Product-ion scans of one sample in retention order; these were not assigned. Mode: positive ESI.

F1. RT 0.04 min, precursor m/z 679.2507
<mz_array>337.1022 338.1072 365.1347 366.1362 367.1434</mz_array>
<intensity_array>40 9 100 18 7</intensity_array>

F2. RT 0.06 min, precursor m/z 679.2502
<mz_array>337.1023 338.1016 365.1346 366.1356</mz_array>
<intensity_array>59 5 100 19</intensity_array>

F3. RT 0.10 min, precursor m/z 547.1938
<mz_array>233.0739 337.1023 338.1062</mz_array>
<intensity_array>17 100 22</intensity_array>

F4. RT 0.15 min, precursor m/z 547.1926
<mz_array>233.0757 337.1022 338.1081</mz_array>
<intensity_array>17 100 24</intensity_array>

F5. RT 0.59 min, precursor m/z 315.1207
<mz_array>105.0296 106.0324 149.0561 150.0596</mz_array>
<intensity_array>100 9 78 20</intensity_array>

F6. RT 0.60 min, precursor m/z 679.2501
<mz_array>337.1027 338.1064 365.1346 366.1370</mz_array>
<intensity_array>37 9 100 17</intensity_array>

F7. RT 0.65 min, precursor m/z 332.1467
<mz_array>105.0293 106.0326 149.0566 150.0593</mz_array>
<intensity_array>100 10 98 19</intensity_array>

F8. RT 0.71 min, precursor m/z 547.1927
<mz_array>233.0775 337.1031 338.1060 339.1132</mz_array>
<intensity_array>13 100 24 4</intensity_array>

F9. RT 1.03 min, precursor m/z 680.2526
<mz_array>337.1040 338.1092 365.1345 366.1375</mz_array>
<intensity_array>47 13 100 23</intensity_array>

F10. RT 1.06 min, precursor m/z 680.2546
<mz_array>337.1038 338.1026 365.1346 366.1376 367.1436</mz_array>
<intensity_array>54 11 100 21 4</intensity_array>

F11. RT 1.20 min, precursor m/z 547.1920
<mz_array>233.0755 337.1019 338.1123 339.0976</mz_array>
<intensity_array>17 100 18 4</intensity_array>

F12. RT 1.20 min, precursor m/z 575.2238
<mz_array>105.0303 194.9255 233.0750 261.1092 337.1063 338.1093 365.1319 366.1364 382.8497 415.9308</mz_array>
<intensity_array>7 8 28 39 61 25 100 39 9 7</intensity_array>

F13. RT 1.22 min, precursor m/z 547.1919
<mz_array>233.0750 337.1029 338.1079</mz_array>
<intensity_array>14 100 15</intensity_array>

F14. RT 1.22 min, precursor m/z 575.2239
<mz_array>233.0799 261.1010 262.1050 318.8355 337.1006 338.1119 339.1010 365.1355 365.2220 366.1322</mz_array>
<intensity_array>21 31 9 14 91 11 14 100 10 19</intensity_array>

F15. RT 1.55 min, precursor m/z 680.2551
<mz_array>337.1039 338.1050 365.1334 366.1377</mz_array>
<intensity_array>51 11 100 23</intensity_array>

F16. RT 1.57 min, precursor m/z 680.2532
<mz_array>337.1027 338.1053 365.1345 366.1382</mz_array>
<intensity_array>45 8 100 21</intensity_array>

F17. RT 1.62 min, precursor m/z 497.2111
<mz_array>113.0584 233.0646 241.0035 274.0563 332.0109 337.1019 338.1042 400.1164 439.3221 448.7653</mz_array>
<intensity_array>12 8 7 7 7 100 17 7 7 8</intensity_array>

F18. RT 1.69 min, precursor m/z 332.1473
<mz_array>105.0294 149.0564 150.0587</mz_array>
<intensity_array>73 100 11</intensity_array>

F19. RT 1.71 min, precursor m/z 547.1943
<mz_array>233.0746 337.1028 338.1097</mz_array>
<intensity_array>10 100 14</intensity_array>

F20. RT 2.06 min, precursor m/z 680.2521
<mz_array>337.1034 338.1060 365.1341 366.1389</mz_array>
<intensity_array>46 10 100 18</intensity_array>

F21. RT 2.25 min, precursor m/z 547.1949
<mz_array>233.0737 337.1026 338.1065 339.1048</mz_array>
<intensity_array>10 100 25 8</intensity_array>

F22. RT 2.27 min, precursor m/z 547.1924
<mz_array>233.0748 337.1026 338.1058 339.1182</mz_array>
<intensity_array>10 100 12 5</intensity_array>

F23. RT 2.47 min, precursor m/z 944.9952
<mz_array>233.0769 337.1043 365.1267 686.8849 763.9261 841.3727 844.6619 944.9957</mz_array>
<intensity_array>57 95 30 37 36 23 38 100</intensity_array>

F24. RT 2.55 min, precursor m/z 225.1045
<mz_array>77.0327 91.0518 105.0293 111.0032 149.0553 178.9970 192.8733 199.0374 202.0129 215.0176</mz_array>
<intensity_array>9 29 100 9 11 8 8 17 8 10</intensity_array>

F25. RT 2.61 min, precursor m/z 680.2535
<mz_array>337.1020 338.1047 365.1336 366.1387</mz_array>
<intensity_array>55 9 100 27</intensity_array>

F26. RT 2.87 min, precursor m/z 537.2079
<mz_array>223.0921 225.1058 293.0861 307.3389 337.1032 337.2279 338.1053 340.1183 365.1337 535.1764</mz_array>
<intensity_array>9 24 7 6 100 4 29 5 15 7</intensity_array>

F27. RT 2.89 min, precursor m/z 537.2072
<mz_array>86.0295 223.0711 223.0942 225.1088 337.1021 338.1079 339.1020 366.1366</mz_array>
<intensity_array>4 4 7 11 100 14 5 5</intensity_array>

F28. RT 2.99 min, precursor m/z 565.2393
<mz_array>137.0651 237.0261 251.1224 252.1270 308.0719 337.1044 365.1378 366.1465 406.1268 504.0802</mz_array>
<intensity_array>5 7 100 41 5 34 15 7 6 5</intensity_array>

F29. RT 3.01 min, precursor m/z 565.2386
<mz_array>251.1224 252.1281 337.1051 365.1345</mz_array>
<intensity_array>100 10 27 9</intensity_array>

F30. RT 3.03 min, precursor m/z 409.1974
<mz_array>133.0979 139.0370 154.0537 167.0695 179.0711 215.0215 239.1190 365.1505 391.1926 392.1969</mz_array>
<intensity_array>7 11 7 11 7 9 9 8 100 18</intensity_array>

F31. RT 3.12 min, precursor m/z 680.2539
<mz_array>337.1035 338.1088 365.1340 366.1378</mz_array>
<intensity_array>53 9 100 23</intensity_array>

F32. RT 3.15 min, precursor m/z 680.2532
<mz_array>337.1031 338.1058 365.1341 366.1375 367.1382</mz_array>
<intensity_array>54 10 100 22 4</intensity_array>

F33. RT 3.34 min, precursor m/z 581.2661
<mz_array>161.0661 208.1010 265.1046 265.1415 267.1558 268.1598 335.1411 337.1035 338.1101 365.1324</mz_array>
<intensity_array>5 6 8 11 67 11 5 100 17 14</intensity_array>

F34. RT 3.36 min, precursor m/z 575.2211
<mz_array>261.1065 262.1095 263.1208 265.1454 337.1006 338.1062 358.0851 365.1320 366.1352 575.2154</mz_array>
<intensity_array>23 7 8 10 100 11 6 61 27 10</intensity_array>

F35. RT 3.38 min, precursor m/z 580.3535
<mz_array>149.0528 207.0960 265.1393 266.1424 267.1541 268.1579 337.1028 338.1060 365.1332 422.9808</mz_array>
<intensity_array>7 22 48 11 24 13 100 29 5 6</intensity_array>

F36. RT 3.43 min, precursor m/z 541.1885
<mz_array>163.0731 195.0964 217.0799 234.0765 267.0802 267.1501 337.0965 479.1888 539.2655 541.1866</mz_array>
<intensity_array>12 24 12 13 12 11 14 22 34 100</intensity_array>

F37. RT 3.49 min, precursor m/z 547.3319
<mz_array>233.0779 337.1020 338.1038</mz_array>
<intensity_array>13 100 25</intensity_array>

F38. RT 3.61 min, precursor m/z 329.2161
<mz_array>95.0785 105.0290 119.0816 137.0916 149.0559 181.0509 197.0466 205.0770 215.0555 247.0855</mz_array>
<intensity_array>15 50 13 9 100 13 10 17 10 9</intensity_array>

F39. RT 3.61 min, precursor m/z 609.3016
<mz_array>267.1548 268.1579 337.1002 365.1360 366.1381</mz_array>
<intensity_array>100 11 5 19 5</intensity_array>

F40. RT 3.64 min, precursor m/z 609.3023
<mz_array>267.1548 268.1591 293.1298 337.1057 365.1331 366.1434</mz_array>
<intensity_array>100 12 8 8 21 4</intensity_array>

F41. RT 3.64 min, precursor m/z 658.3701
<mz_array>181.0464 267.1507 267.1798 269.1740 337.0988 345.1358 353.0119 365.1286 569.1477 658.3714</mz_array>
<intensity_array>19 12 12 11 27 14 10 11 11 100</intensity_array>

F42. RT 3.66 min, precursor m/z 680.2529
<mz_array>337.1026 338.1083 365.1337 366.1349 367.1404</mz_array>
<intensity_array>47 11 100 24 4</intensity_array>

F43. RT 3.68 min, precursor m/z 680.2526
<mz_array>337.1016 338.1039 365.1336 366.1359</mz_array>
<intensity_array>52 8 100 23</intensity_array>

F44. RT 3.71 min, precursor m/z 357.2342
<mz_array>105.0294 106.0350 163.0725 197.0140 207.1095 215.0260 229.0770 246.1579 249.0887 355.2818</mz_array>
<intensity_array>74 8 100 13 11 8 7 7 8 13</intensity_array>

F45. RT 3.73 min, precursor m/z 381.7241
<mz_array>89.0547 105.0286 133.0814 144.0734 149.0562 177.1077 215.0219 222.0711 231.0795 359.1820</mz_array>
<intensity_array>58 83 70 67 100 74 72 60 62 73</intensity_array>

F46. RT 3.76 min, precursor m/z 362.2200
<mz_array>105.0281 137.0535 163.0713 164.0768 181.0469 197.1137 245.0679 319.1047</mz_array>
<intensity_array>75 9 100 21 5 5 5 8</intensity_array>

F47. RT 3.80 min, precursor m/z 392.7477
<mz_array>89.0578 133.0803 137.0703 163.0719 167.0650 177.1074 179.0649 203.0532 244.0880 307.1580</mz_array>
<intensity_array>31 63 23 32 100 49 34 24 29 38</intensity_array>

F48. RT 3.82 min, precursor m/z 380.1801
<mz_array>149.0560 150.0621 223.0868 248.1368 249.1402</mz_array>
<intensity_array>10 28 4 100 13</intensity_array>

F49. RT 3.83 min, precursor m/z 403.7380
<mz_array>105.0280 163.0732 189.0916 193.1182 233.0767 239.1440 272.1481 273.1539 337.0962 384.1499</mz_array>
<intensity_array>10 9 8 9 13 8 100 17 9 8</intensity_array>

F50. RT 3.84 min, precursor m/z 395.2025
<mz_array>106.0349 167.0670 168.0765 196.0801 205.0785 215.0174 233.0728 241.1272 268.0818 395.2011</mz_array>
<intensity_array>11 34 9 12 19 19 15 15 9 100</intensity_array>

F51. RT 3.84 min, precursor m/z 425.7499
<mz_array>89.0558 133.0820 167.0666 168.0719 177.1090 179.0685 181.0823 193.0834 222.0654 283.1774</mz_array>
<intensity_array>26 56 100 32 55 17 23 15 14 17</intensity_array>

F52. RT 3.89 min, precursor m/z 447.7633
<mz_array>89.0521 133.0834 177.1099 221.1316 261.1064 263.0758 265.1374 283.1741 284.1710 445.1840</mz_array>
<intensity_array>28 90 100 33 57 58 65 37 31 52</intensity_array>

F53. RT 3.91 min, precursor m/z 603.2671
<mz_array>227.0549 245.0677 263.0780 281.0899 337.1039 365.1340 415.1624 416.1670 433.1671</mz_array>
<intensity_array>13 22 53 5 4 10 100 20 6</intensity_array>

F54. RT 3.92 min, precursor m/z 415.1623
<mz_array>107.0488 189.0392 209.0444 227.0564 233.0757 233.1127 245.0671 247.1040 263.0785 281.0881</mz_array>
<intensity_array>8 12 21 54 27 15 100 8 92 15</intensity_array>

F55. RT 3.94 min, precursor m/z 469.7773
<mz_array>133.0825 144.0734 159.0945 177.1134 178.1114 199.0897 261.1118 268.0900 283.1762 309.1823</mz_array>
<intensity_array>100 29 16 29 29 14 17 18 31 19</intensity_array>

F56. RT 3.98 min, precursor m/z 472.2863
<mz_array>89.0542 133.0847 233.0749 234.0853 261.1063 262.1101 263.1205 265.1352 283.0291 437.1432</mz_array>
<intensity_array>19 16 49 16 100 17 52 23 9 11</intensity_array>

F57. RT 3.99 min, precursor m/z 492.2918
<mz_array>87.0386 133.0827 177.1100 221.1343 279.0710 279.1213 281.1308 285.0605 297.1447 303.0264</mz_array>
<intensity_array>25 100 58 42 39 24 47 25 24 41</intensity_array>

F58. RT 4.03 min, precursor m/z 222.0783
<mz_array>105.0283 106.0313 149.0569 163.0195 165.0585 181.0318 199.0425 200.0448 201.0402 207.0480</mz_array>
<intensity_array>56 8 14 15 8 30 100 38 23 10</intensity_array>

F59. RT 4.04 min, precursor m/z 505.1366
<mz_array>178.9998 197.0106 215.0197 249.0418 267.0504 285.0623 286.0659 295.0466 295.1515 313.0572</mz_array>
<intensity_array>13 36 78 31 67 100 14 77 19 50</intensity_array>

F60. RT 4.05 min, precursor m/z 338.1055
<mz_array>105.0286 149.0543 160.9879 178.9977 181.0321 197.0097 215.0187 216.0250 219.0114 286.0642</mz_array>
<intensity_array>79 18 40 35 15 46 100 17 16 15</intensity_array>

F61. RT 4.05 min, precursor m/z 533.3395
<mz_array>89.0549 133.0826 166.0858 177.1095 221.1356 233.0736 283.1718 323.1458 325.1188 325.1951</mz_array>
<intensity_array>32 100 19 62 26 39 17 17 13 31</intensity_array>

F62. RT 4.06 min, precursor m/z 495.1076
<mz_array>107.0458 181.0457 185.0789 197.0075 215.0196 233.0292 249.0402 267.0511 285.0602 303.0268</mz_array>
<intensity_array>19 24 13 22 100 16 19 98 98 26</intensity_array>

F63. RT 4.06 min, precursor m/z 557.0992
<mz_array>133.0798 233.0715 268.0566 285.0651 301.0554 303.0129 347.0092 349.1669 365.0186 366.0235</mz_array>
<intensity_array>12 25 12 43 11 10 49 11 100 11</intensity_array>

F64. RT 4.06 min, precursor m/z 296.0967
<mz_array>105.0302 160.9847 178.9966 197.0067 211.0637 215.0197 216.0209 233.0291 249.1454 267.0517</mz_array>
<intensity_array>12 26 11 28 9 100 14 13 9 13</intensity_array>

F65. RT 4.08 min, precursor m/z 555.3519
<mz_array>133.0827 134.0851 144.0715 166.0848 175.0908 177.1094 210.1117 221.1370 309.1817 365.0197</mz_array>
<intensity_array>100 17 15 35 16 91 27 63 24 59</intensity_array>

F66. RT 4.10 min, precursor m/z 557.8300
<mz_array>89.0535 133.0817 177.1105 221.1335 233.0795 327.1946 337.1030 347.0081 351.1736 365.0149</mz_array>
<intensity_array>48 100 69 26 31 16 49 28 22 56</intensity_array>

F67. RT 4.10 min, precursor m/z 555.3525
<mz_array>89.0579 131.0693 133.0829 177.1099 221.1349 283.1711 293.0868 337.1002 365.0199 553.7998</mz_array>
<intensity_array>34 19 100 66 37 24 14 23 26 15</intensity_array>

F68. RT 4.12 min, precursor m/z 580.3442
<mz_array>89.0547 133.0825 144.0732 177.1104 265.1604 267.1556 283.1744 337.1002 338.0992 365.1302</mz_array>
<intensity_array>27 100 14 68 14 17 17 48 13 15</intensity_array>

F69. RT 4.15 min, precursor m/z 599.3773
<mz_array>89.0564 133.0823 166.0880 177.1083 221.1344 283.1654 337.1011 353.2178 407.0556 590.8694</mz_array>
<intensity_array>21 100 19 61 25 19 18 19 18 27</intensity_array>

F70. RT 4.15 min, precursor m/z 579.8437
<mz_array>133.0820 177.1102 221.1341 263.0857 264.0971 265.1339 267.1555 337.1023 338.1052 365.1330</mz_array>
<intensity_array>18 14 11 20 7 8 14 100 18 11</intensity_array>

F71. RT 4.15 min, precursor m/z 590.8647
<mz_array>133.0815 177.1093 219.1158 221.1380 277.1027 279.1556 337.1038 338.1067 365.1344 589.3033</mz_array>
<intensity_array>76 44 18 18 50 19 100 35 73 21</intensity_array>

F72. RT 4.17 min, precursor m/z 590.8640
<mz_array>133.0795 177.1096 249.1441 251.1620 277.1034 278.1095 279.1529 337.1006 365.1334 366.1347</mz_array>
<intensity_array>7 7 6 6 100 24 5 27 36 11</intensity_array>

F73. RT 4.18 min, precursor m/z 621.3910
<mz_array>133.0832 177.1071 199.1239 221.1342 265.1640 277.1027 278.1108 283.1712 337.1052 365.1296</mz_array>
<intensity_array>54 38 16 29 12 100 21 13 46 24</intensity_array>

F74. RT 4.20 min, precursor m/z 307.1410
<mz_array>155.0336 173.0445 191.0552 209.0666 210.0690 227.0773</mz_array>
<intensity_array>11 15 29 100 8 11</intensity_array>

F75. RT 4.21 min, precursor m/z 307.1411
<mz_array>155.0351 173.0445 191.0562 192.0598 209.0668 210.0704 227.0789</mz_array>
<intensity_array>13 14 43 7 100 12 11</intensity_array>

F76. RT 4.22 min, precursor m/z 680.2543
<mz_array>337.1030 338.1048 365.1345 366.1368 367.1372</mz_array>
<intensity_array>52 11 100 15 4</intensity_array>

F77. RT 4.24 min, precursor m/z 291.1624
<mz_array>173.0429 175.0787 193.0895 194.0902 195.0511 195.0899 209.0682 231.1079 255.1419 273.1533</mz_array>
<intensity_array>8 14 100 17 7 18 22 13 8 17</intensity_array>

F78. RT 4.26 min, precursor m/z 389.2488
<mz_array>71.9476 181.0512 184.0728 193.0874 221.0741 231.0649 273.1449 287.1270 373.1987 389.2495</mz_array>
<intensity_array>5 5 4 11 4 5 7 4 4 100</intensity_array>

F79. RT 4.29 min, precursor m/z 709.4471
<mz_array>133.0814 177.1147 337.1009 365.1333 366.1376 367.1423 709.4378</mz_array>
<intensity_array>12 6 4 100 26 7 5</intensity_array>

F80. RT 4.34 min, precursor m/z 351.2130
<mz_array>89.0571 105.0291 160.9844 167.0613 197.0075 197.0783 215.0209 333.2050 349.1890 351.2113</mz_array>
<intensity_array>9 19 15 8 10 8 13 8 11 100</intensity_array>

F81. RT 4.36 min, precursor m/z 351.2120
<mz_array>93.0663 105.0267 113.0069 131.0314 170.0183 207.0983 215.0208 285.0696 349.1972 351.2101</mz_array>
<intensity_array>6 6 5 5 6 5 14 5 11 100</intensity_array>

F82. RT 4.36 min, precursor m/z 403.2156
<mz_array>109.0955 137.0950 205.1245 215.0181 225.0567 231.1047 247.0870 249.1174 341.2150 367.1886</mz_array>
<intensity_array>40 18 82 17 20 100 18 32 27 20</intensity_array>

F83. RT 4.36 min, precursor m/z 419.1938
<mz_array>149.0584 183.0630 201.0724 219.0860 229.0747 233.0785 247.0846 253.0728 265.0920 401.1734</mz_array>
<intensity_array>15 16 14 17 18 22 100 12 41 11</intensity_array>

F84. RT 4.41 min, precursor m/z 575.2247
<mz_array>133.0824 233.0743 234.0771 261.1047 337.1023 338.1053 365.0883 365.1349 366.1342</mz_array>
<intensity_array>4 8 5 18 47 8 4 100 24</intensity_array>

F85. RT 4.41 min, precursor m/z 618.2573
<mz_array>149.0599 194.0507 253.1222 275.0731 303.1188 303.1431 305.1746 337.1037 338.1043 618.2600</mz_array>
<intensity_array>8 7 6 9 9 6 18 29 6 100</intensity_array>

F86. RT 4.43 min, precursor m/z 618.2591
<mz_array>149.0545 303.1199 305.1662 307.1461 335.0984 337.1070 365.1276 425.9138 615.2397 618.2678</mz_array>
<intensity_array>36 81 31 34 60 98 34 31 34 100</intensity_array>

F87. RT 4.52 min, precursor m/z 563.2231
<mz_array>119.0405 147.0804 182.0912 249.1051 251.1591 337.1010 338.1041 365.1493 395.1342 410.2148</mz_array>
<intensity_array>4 5 5 23 5 100 21 6 4 6</intensity_array>

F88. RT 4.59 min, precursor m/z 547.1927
<mz_array>233.0758 337.1026 338.1048</mz_array>
<intensity_array>11 100 21</intensity_array>

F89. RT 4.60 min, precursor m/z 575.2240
<mz_array>233.0722 243.0967 259.0801 261.1032 277.1001 337.1034 338.1094 365.1338 366.1337 367.1417</mz_array>
<intensity_array>7 9 4 15 4 30 6 100 21 5</intensity_array>

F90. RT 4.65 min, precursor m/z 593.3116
<mz_array>144.0718 251.1642 252.1653 277.1807 279.1145 337.1029 365.1322 366.1396 367.1936 385.1348</mz_array>
<intensity_array>5 5 10 15 4 21 100 14 5 5</intensity_array>

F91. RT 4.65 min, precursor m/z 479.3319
<mz_array>125.1019 149.0621 248.0979 251.0731 251.1235 251.1582 252.1216 259.0798 337.0994 355.0972</mz_array>
<intensity_array>13 11 11 9 20 100 9 12 22 9</intensity_array>

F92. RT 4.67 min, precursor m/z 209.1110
<mz_array>77.0320 91.0506 105.0292 105.0650 106.0334 139.0063 142.0727 147.0438 149.0564 199.0418</mz_array>
<intensity_array>8 17 100 16 16 7 7 11 22 15</intensity_array>

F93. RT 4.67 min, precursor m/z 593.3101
<mz_array>251.1613 277.1779 281.1654 315.0399 337.1007 338.1087 365.1316 366.1348 383.1055 502.1378</mz_array>
<intensity_array>9 13 10 8 31 13 100 39 9 10</intensity_array>

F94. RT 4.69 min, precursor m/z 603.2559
<mz_array>261.1066 365.1336 366.1387</mz_array>
<intensity_array>18 100 19</intensity_array>

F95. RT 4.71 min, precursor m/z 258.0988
<mz_array>91.0517 105.0290 106.0326 125.0372 160.9888 163.0714 163.1070 164.0792 215.0179 231.0948</mz_array>
<intensity_array>7 100 23 6 12 46 6 17 22 8</intensity_array>

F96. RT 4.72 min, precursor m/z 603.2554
<mz_array>261.1045 365.1339 366.1356</mz_array>
<intensity_array>11 100 15</intensity_array>

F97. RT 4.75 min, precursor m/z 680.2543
<mz_array>337.1038 338.1059 365.1332 366.1389</mz_array>
<intensity_array>50 10 100 24</intensity_array>

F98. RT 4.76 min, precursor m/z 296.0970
<mz_array>105.0293 151.0666 163.0732 178.9977 197.0107 211.0685 215.0198 229.0337 255.0499 285.0619</mz_array>
<intensity_array>48 11 25 10 16 11 100 13 11 11</intensity_array>

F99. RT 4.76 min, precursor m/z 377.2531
<mz_array>105.0291 160.9865 178.9983 197.0087 209.0655 215.0197 233.0290 258.0994 295.0827 313.0922</mz_array>
<intensity_array>37 32 14 32 11 100 12 33 27 21</intensity_array>

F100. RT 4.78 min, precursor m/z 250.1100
<mz_array>105.0292 135.0479 163.0225 199.0413 200.0432 201.0429 203.0542 221.0628 239.0723 240.0747</mz_array>
<intensity_array>63 20 11 100 22 13 19 30 81 18</intensity_array>

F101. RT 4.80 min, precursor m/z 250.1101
<mz_array>105.0293 135.0500 175.0777 199.0420 200.0451 201.0380 203.0540 221.0624 239.0721 240.0758</mz_array>
<intensity_array>63 23 24 100 37 11 18 32 47 24</intensity_array>

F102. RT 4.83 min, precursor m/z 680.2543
<mz_array>337.1019 338.1046 365.1337 366.1378</mz_array>
<intensity_array>46 8 100 19</intensity_array>

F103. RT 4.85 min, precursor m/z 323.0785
<mz_array>84.9570 105.0290 149.0580 160.9908 165.9873 178.9956 197.0104 202.0151 215.0205 281.1106</mz_array>
<intensity_array>7 22 10 15 12 16 12 11 100 11</intensity_array>

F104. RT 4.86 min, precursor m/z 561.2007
<mz_array>160.9857 178.9981 197.0086 215.0181 261.1074 277.0704 295.0840 313.0947 323.0766 341.0891</mz_array>
<intensity_array>14 24 17 55 23 13 55 74 100 77</intensity_array>

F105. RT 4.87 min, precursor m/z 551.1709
<mz_array>178.9989 197.0091 215.0196 277.0717 295.0835 296.0817 313.0476 313.0916 331.0578 333.0576</mz_array>
<intensity_array>17 13 96 22 80 17 27 100 99 33</intensity_array>

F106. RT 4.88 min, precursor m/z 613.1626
<mz_array>261.1065 271.0107 313.0945 314.0939 329.0803 355.0424 375.0407 376.0497 393.0511 394.0520</mz_array>
<intensity_array>9 10 12 6 12 8 63 7 100 32</intensity_array>

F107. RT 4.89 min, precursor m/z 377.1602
<mz_array>105.0288 160.9867 197.0089 197.0806 209.0649 215.0188 258.0993 277.0706 295.0816 313.0942</mz_array>
<intensity_array>23 19 12 29 14 47 100 29 73 35</intensity_array>

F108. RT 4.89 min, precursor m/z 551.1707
<mz_array>160.9905 178.9984 197.0066 215.0216 261.1066 295.0833 313.0520 313.0930 314.0921 331.0591</mz_array>
<intensity_array>25 35 36 77 24 73 36 100 21 75</intensity_array>

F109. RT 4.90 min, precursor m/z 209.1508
<mz_array>93.0646 95.0800 105.0289 105.0627 108.0474 112.9864 131.0799 149.0575 152.0555 178.9980</mz_array>
<intensity_array>8 10 100 8 11 9 7 11 7 6</intensity_array>

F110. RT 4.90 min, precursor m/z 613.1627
<mz_array>149.0576 261.1064 271.0168 295.0832 313.0933 329.0811 375.0384 391.0747 393.0508 394.0518</mz_array>
<intensity_array>16 26 20 25 26 21 43 16 100 27</intensity_array>

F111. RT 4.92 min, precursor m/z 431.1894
<mz_array>105.0285 163.0736 199.0429 203.1089 221.0603 239.0744 261.1015 263.0819 279.1028 327.1633</mz_array>
<intensity_array>26 26 37 16 18 100 25 23 16 17</intensity_array>

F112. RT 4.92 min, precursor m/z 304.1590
<mz_array>201.0777 215.0181 216.0213 219.0861 227.0551 245.0679 247.0824 263.0772 281.0936 287.1140</mz_array>
<intensity_array>13 46 18 18 22 17 13 100 20 16</intensity_array>

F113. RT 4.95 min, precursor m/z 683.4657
<mz_array>337.1023 338.1068 353.2258 354.2351 365.1348 366.1387 367.1372 369.1891 371.2283 387.2035</mz_array>
<intensity_array>10 17 100 11 49 47 12 19 12 21</intensity_array>

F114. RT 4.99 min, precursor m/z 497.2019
<mz_array>117.0660 175.1069 259.0909 261.1072 262.1111 317.1325 318.1362 377.1566 437.1705 497.1985</mz_array>
<intensity_array>6 4 36 100 17 8 4 8 10 9</intensity_array>

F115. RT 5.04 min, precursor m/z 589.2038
<mz_array>253.1521 261.1079 275.0875 276.0919 277.0984 337.1022 338.1105 339.1073 351.2083</mz_array>
<intensity_array>5 5 43 6 4 100 18 5 6</intensity_array>

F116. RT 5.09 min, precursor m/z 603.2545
<mz_array>259.0889 261.1075 337.1014 365.1342 366.1367</mz_array>
<intensity_array>23 11 4 100 16</intensity_array>

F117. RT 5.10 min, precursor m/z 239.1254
<mz_array>77.0349 91.0560 105.0294 105.0666 106.0322 111.0380 113.0064 140.1014 163.0714 202.0162</mz_array>
<intensity_array>19 10 100 8 8 7 6 6 6 11</intensity_array>

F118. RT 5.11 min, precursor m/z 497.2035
<mz_array>235.1247 259.0913 260.0947 261.1072 263.1270 317.1321 337.1031 377.1494 437.1762 438.1756</mz_array>
<intensity_array>10 100 22 85 8 20 15 13 18 10</intensity_array>

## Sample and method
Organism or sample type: Homo sapiens
Acquired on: maXis
Study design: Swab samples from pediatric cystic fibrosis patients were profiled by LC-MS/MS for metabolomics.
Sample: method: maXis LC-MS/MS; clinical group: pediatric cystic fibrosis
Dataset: Pediatric CF samples
Keywords: Cystic fibrosis, pediatric
